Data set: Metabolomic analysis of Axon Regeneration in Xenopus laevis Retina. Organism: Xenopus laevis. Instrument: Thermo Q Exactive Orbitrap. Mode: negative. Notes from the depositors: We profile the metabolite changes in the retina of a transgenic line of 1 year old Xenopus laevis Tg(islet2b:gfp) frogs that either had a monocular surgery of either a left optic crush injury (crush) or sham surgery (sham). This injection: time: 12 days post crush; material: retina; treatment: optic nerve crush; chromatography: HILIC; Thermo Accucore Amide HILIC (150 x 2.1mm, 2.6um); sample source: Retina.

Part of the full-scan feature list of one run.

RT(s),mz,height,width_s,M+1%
519,316.9480,1.2e4,4,-
519,204.9436,1.2e4,5,-
519,174.9554,1.2e4,7,-
519,127.0002,1.1e4,4,-
519,189.9310,1.1e4,7,-
519,238.9315,9.5e3,4,-
519,146.9377,8.1e3,5,-
519,137.0081,6.7e3,8,-
519,248.8870,6.6e3,6,-
519,126.8799,6.4e3,5,-
519,182.8960,6.4e3,9,-
519,119.0339,5.8e3,8,-
519,218.0932,5.5e3,13,-
519,384.9356,5.4e3,5,-
519,235.0835,5.3e3,14,-
519,129.9747,5.3e3,14,-
519,262.9763,5.1e3,8,-
519,136.8609,5.1e3,10,-
519,326.9034,5.0e3,4,-
519,172.9405,4.9e3,13,-
519,158.9778,4.6e3,6,-
519,208.9342,4.6e3,7,-
519,119.9459,4.3e3,8,-
519,257.9191,4.2e3,9,-
519,187.8604,4.1e3,9,-
519,330.9638,3.9e3,5,-
519,160.9146,3.8e3,7,-
519,264.9346,3.8e3,10,-
519,174.8643,3.7e3,10,-
519,196.9465,3.7e3,17,-
519,194.9148,3.7e3,10,-
519,203.9467,3.6e3,10,-
519,194.9882,3.6e3,13,-
519,186.8829,3.5e3,12,-
519,164.9467,3.4e3,10,-
519,228.9027,3.4e3,16,-
519,188.9325,3.4e3,9,-
519,240.9286,3.3e3,6,-
519,192.9284,3.3e3,10,-
519,242.9435,3.0e3,7,-
